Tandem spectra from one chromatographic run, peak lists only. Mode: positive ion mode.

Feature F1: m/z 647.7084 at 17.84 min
629.244: 29
593.330: 27
592.269: 149
591.301: 429
536.332: 25
535.316: 107
443.264: 50
442.188: 280
441.224: 999
423.152: 23
403.169: 46
386.182: 78
385.206: 354
367.127: 31
347.143: 164
330.174: 26
329.201: 144
292.076: 28
291.076: 162
273.096: 46
235.025: 90

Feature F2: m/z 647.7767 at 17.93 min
630.611: 27
628.345: 29
601.243: 20
593.271: 66
592.278: 152
591.318: 418
586.205: 22
536.210: 25
535.213: 50
479.321: 41
443.295: 28
442.237: 240
441.229: 999
423.120: 25
403.257: 32
386.134: 93
385.157: 362
347.110: 161
330.151: 41
329.118: 209
291.064: 115
273.007: 33
235.001: 117

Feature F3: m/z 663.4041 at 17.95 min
661.461: 25
658.304: 23
649.234: 37
648.209: 23
646.489: 28
645.228: 51
644.550: 28
644.272: 38
643.550: 34
643.076: 21
642.906: 23
638.814: 25
636.023: 41
619.211: 31
608.664: 36
608.334: 67
608.228: 237
607.864: 50
607.275: 999
601.373: 23
553.168: 34
552.283: 380
551.266: 876
549.231: 165
497.224: 29
496.248: 147
495.226: 336
481.231: 28
450.255: 22
449.216: 77
341.870: 22
337.086: 40
336.048: 67
218.191: 27

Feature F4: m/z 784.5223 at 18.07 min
784.522: 193
782.856: 281
767.038: 204
766.274: 619
765.542: 424
764.748: 290
760.436: 330
760.102: 281
758.372: 311
757.958: 197
751.774: 193
742.766: 338
742.380: 248
741.121: 236
736.850: 264
736.570: 262
724.086: 307
713.929: 208
697.241: 250
649.615: 262
646.334: 216
643.316: 207
639.616: 284
628.418: 210
613.391: 253
600.385: 346
599.406: 999
597.407: 268
583.709: 274
575.489: 360
564.576: 290
547.647: 275
529.169: 216
520.170: 217
511.238: 215
505.306: 253

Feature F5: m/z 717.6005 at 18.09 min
714.549: 66
701.664: 34
700.607: 331
699.579: 384
698.551: 60
698.222: 60
697.677: 36
695.778: 70
695.255: 81
691.725: 40
691.582: 42
690.653: 265
689.606: 560
688.482: 49
674.775: 39
672.639: 57
671.660: 35
671.341: 85
670.371: 124
669.272: 46
661.716: 44
621.403: 60
616.836: 36
591.147: 33
577.430: 158
576.493: 389
575.452: 999
447.330: 64
421.366: 164
393.290: 62
376.288: 83
364.178: 32
350.329: 43
340.287: 103
322.256: 36
304.178: 34

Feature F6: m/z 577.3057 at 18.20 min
575.329: 999
572.554: 210
568.549: 319
566.610: 404
558.327: 234
556.554: 258
554.764: 408
553.335: 212
540.959: 209
540.100: 463
539.821: 475
537.676: 219
535.881: 294
531.727: 392
519.870: 217
505.244: 269
501.341: 483
489.147: 221
483.897: 323
479.106: 360
476.116: 273
469.022: 338
421.277: 438
335.099: 293
313.088: 294
311.092: 287
301.241: 270
293.045: 297
274.901: 245
263.198: 363
247.166: 228
245.147: 277
239.064: 227
219.125: 260
189.054: 213
163.172: 289

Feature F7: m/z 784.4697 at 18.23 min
780.715: 257
774.647: 266
767.976: 298
766.861: 427
766.568: 474
765.444: 807
765.004: 440
764.839: 364
764.357: 531
761.870: 232
748.702: 329
745.334: 309
741.901: 290
738.387: 321
737.363: 333
732.772: 536
726.838: 415
720.461: 404
701.408: 477
700.098: 398
684.250: 363
675.147: 313
674.147: 396
665.179: 274
659.148: 619
613.397: 397
606.555: 459
602.436: 381
599.378: 285
579.397: 265
563.396: 999
527.335: 253
477.307: 305
468.962: 444
424.178: 266
282.116: 265

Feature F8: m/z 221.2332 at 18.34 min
203.834: 135
202.928: 201
200.054: 591
199.798: 69
198.771: 370
193.153: 97
192.993: 116
190.800: 75
164.865: 449
163.053: 681
161.985: 127
153.042: 36
151.025: 452
137.053: 264
122.020: 999
111.022: 670

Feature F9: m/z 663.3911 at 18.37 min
647.409: 130
643.901: 31
641.097: 28
640.615: 52
637.084: 40
622.774: 35
616.354: 50
615.641: 45
608.641: 54
608.261: 204
607.881: 32
607.617: 30
607.251: 999
605.297: 47
592.069: 32
576.509: 47
566.051: 31
564.948: 33
564.603: 30
562.516: 30
558.523: 36
552.287: 261
551.570: 39
551.228: 767
549.196: 134
543.290: 55
511.866: 32
508.899: 36
500.585: 29
496.183: 136
495.267: 221
489.419: 33
449.204: 33
337.092: 30
336.088: 80
304.991: 28

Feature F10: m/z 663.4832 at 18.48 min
648.294: 46
647.324: 129
644.461: 49
644.013: 54
642.176: 48
639.330: 47
638.022: 47
623.585: 68
620.679: 49
617.504: 66
616.539: 55
615.737: 119
612.780: 58
609.069: 91
608.269: 412
607.435: 312
607.238: 936
599.450: 97
571.459: 57
569.743: 62
565.645: 55
553.273: 58
552.292: 456
551.251: 999
549.235: 118
543.273: 68
526.834: 62
497.193: 54
496.203: 172
495.166: 348
474.054: 53
449.266: 56
417.022: 51
381.835: 49
336.398: 69
336.117: 75

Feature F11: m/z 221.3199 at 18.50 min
204.834: 258
203.823: 48
203.084: 301
201.860: 999
200.896: 95
196.959: 248
191.772: 310
183.020: 106
178.867: 604
156.959: 726
149.022: 356
135.082: 485
123.021: 258
122.078: 353
113.084: 155
112.082: 150
110.985: 503

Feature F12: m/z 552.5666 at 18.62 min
545.240: 81
533.541: 81
523.720: 200
523.324: 173
522.521: 92
521.880: 173
520.659: 110
513.671: 97
508.535: 100
506.055: 90
499.907: 171
498.304: 78
497.065: 99
496.587: 97
496.102: 149
495.550: 149
495.298: 104
493.872: 198
493.474: 114
493.137: 82
492.966: 100
492.384: 158
492.092: 134
491.710: 100
491.512: 207
491.078: 224
490.344: 89
489.979: 95
488.859: 109
474.152: 165
470.916: 79
455.155: 303
454.124: 168
453.149: 343
452.141: 87
361.849: 999

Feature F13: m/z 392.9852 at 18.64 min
389.695: 73
380.709: 74
376.275: 347
375.206: 199
373.203: 165
372.013: 98
363.247: 60
352.113: 75
348.361: 86
347.734: 149
336.105: 61
335.116: 123
334.178: 86
333.051: 64
323.159: 87
292.209: 63
279.055: 386
269.142: 122
268.118: 419
267.141: 329
266.141: 144
251.106: 208
242.055: 108
223.991: 79
223.169: 84
210.134: 76
209.024: 97
199.045: 60
195.147: 76
183.022: 67
182.029: 84
166.996: 104
149.873: 121
149.000: 999
121.078: 150
113.062: 93

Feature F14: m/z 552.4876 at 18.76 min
550.594: 135
536.003: 126
535.493: 155
533.949: 132
524.076: 137
523.637: 153
523.365: 268
523.010: 201
510.569: 174
505.803: 202
504.271: 180
497.486: 136
495.830: 159
495.400: 199
495.193: 240
494.409: 314
493.980: 182
493.452: 154
493.078: 170
492.859: 105
492.652: 268
492.308: 144
492.026: 298
491.270: 151
491.009: 130
490.678: 104
490.320: 144
489.832: 166
487.428: 156
480.428: 107
471.894: 159
469.693: 156
455.242: 189
453.138: 213
452.783: 167
361.835: 999

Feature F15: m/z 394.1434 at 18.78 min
392.048: 95
377.196: 718
376.210: 806
375.283: 207
375.093: 141
374.276: 73
374.094: 200
373.041: 95
371.376: 80
370.979: 84
369.856: 87
361.091: 76
354.019: 90
349.105: 78
347.748: 88
335.236: 209
334.098: 73
309.141: 99
295.907: 128
283.222: 192
282.169: 128
279.179: 93
269.160: 290
268.100: 999
267.088: 196
266.097: 106
261.311: 88
251.168: 397
249.122: 200
241.005: 87
229.129: 127
198.056: 164
197.180: 75
173.945: 94
167.962: 129
148.937: 122

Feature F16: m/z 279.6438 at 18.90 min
277.803: 64
277.029: 70
275.991: 41
264.866: 99
264.147: 100
262.960: 116
259.741: 40
257.848: 59
257.085: 103
251.928: 53
249.910: 50
238.772: 33
236.943: 50
233.991: 44
221.146: 33
218.116: 67
216.995: 84
209.152: 195
208.021: 101
207.022: 83
206.085: 69
193.022: 57
182.034: 103
180.009: 999
176.116: 63
171.053: 75
159.084: 32
152.954: 133
149.100: 122
144.991: 66
139.115: 38
135.083: 157
125.122: 67
124.929: 98
121.097: 72
109.043: 122

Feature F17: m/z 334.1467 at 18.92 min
327.969: 372
321.089: 471
320.804: 464
315.872: 243
314.743: 570
314.180: 346
313.897: 320
309.811: 246
306.965: 344
306.741: 230
305.134: 308
295.946: 315
292.932: 466
292.110: 436
289.990: 282
284.089: 330
281.746: 248
277.199: 427
266.084: 269
260.102: 506
256.263: 264
253.885: 619
253.279: 440
252.825: 999
251.963: 656
236.116: 242
233.877: 909
227.140: 431
218.997: 276
210.051: 258
209.937: 620
200.053: 250
194.022: 361
188.866: 546
173.870: 232
169.992: 306

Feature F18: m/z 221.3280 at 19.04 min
203.833: 131
193.147: 568
177.085: 803
164.990: 804
161.084: 170
115.080: 61
111.043: 999
104.983: 315

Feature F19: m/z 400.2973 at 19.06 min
393.147: 160
381.241: 138
380.429: 223
379.992: 214
379.115: 44
377.803: 161
369.145: 75
366.365: 148
365.178: 196
363.209: 132
355.084: 99
343.022: 213
337.023: 74
311.866: 160
300.022: 87
299.053: 99
295.991: 249
284.742: 84
275.959: 181
267.990: 98
259.178: 57
255.209: 140
251.210: 414
244.082: 48
240.036: 75
227.147: 50
220.115: 98
214.115: 151
213.083: 43
212.171: 102
200.929: 250
173.084: 107
147.897: 117
147.028: 999
115.147: 213
111.048: 73

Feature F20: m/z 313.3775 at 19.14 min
296.256: 846
296.052: 136
295.177: 645
291.827: 125
289.865: 315
285.740: 127
285.089: 491
284.773: 684
277.115: 145
267.897: 204
258.208: 250
257.196: 798
255.959: 161
243.147: 320
235.022: 164
228.053: 441
219.116: 481
211.116: 999
208.991: 489
204.178: 254
201.178: 663
198.991: 191
187.022: 162
176.960: 163
173.953: 400
166.053: 207
161.021: 270
153.054: 426
149.056: 735
135.178: 248
127.902: 236
122.146: 509
121.144: 145
116.991: 513
116.084: 168
104.958: 107

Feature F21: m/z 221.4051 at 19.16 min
203.836: 391
202.775: 171
149.068: 816
146.928: 546
121.084: 699
113.043: 26
111.956: 68
110.974: 999

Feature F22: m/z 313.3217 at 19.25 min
297.834: 312
296.170: 480
294.989: 116
294.024: 547
291.334: 212
286.052: 171
284.147: 257
283.303: 503
271.084: 476
257.187: 391
256.849: 132
255.099: 306
248.834: 290
240.209: 210
239.124: 216
238.865: 306
238.048: 325
237.240: 321
226.990: 302
213.241: 490
207.115: 235
187.083: 147
183.897: 489
173.209: 310
165.145: 91
151.119: 278
144.084: 455
140.116: 141
123.037: 999
116.990: 502
111.145: 219
109.051: 182

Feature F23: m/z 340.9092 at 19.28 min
325.960: 270
323.311: 939
322.868: 455
322.043: 999
320.897: 197
318.304: 198
316.179: 236
314.992: 523
312.069: 506
306.053: 317
298.053: 182
295.053: 203
293.765: 387
286.084: 775
285.262: 619
283.308: 226
283.115: 215
277.081: 776
265.044: 730
257.202: 428
249.116: 315
248.303: 646
247.200: 344
233.178: 303
232.209: 182
221.116: 383
210.022: 290
204.084: 220
199.053: 164
193.991: 400
179.116: 292
177.133: 628
159.116: 221
135.115: 697
125.137: 351
101.959: 247

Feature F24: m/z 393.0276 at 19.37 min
379.209: 129
377.244: 399
376.223: 426
374.142: 394
371.897: 412
359.397: 112
347.209: 117
346.713: 144
335.159: 104
333.959: 124
324.238: 160
293.098: 318
280.179: 128
278.977: 438
274.090: 249
270.062: 172
269.104: 334
268.180: 999
267.053: 185
254.178: 127
251.100: 150
250.240: 282
249.240: 156
239.084: 151
238.147: 179
224.146: 291
210.959: 116
204.928: 125
183.116: 254
170.928: 170
169.050: 303
166.907: 374
165.085: 188
148.991: 708
133.022: 148
112.959: 167

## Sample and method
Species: Fungi
MS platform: amaZon X
Preparation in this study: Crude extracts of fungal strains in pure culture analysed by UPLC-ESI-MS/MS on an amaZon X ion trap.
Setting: root endosphere isolate
Material: crude extract of pure fungal culture
Method: UPLC-ESI-MS/MS, amaZon X
Title: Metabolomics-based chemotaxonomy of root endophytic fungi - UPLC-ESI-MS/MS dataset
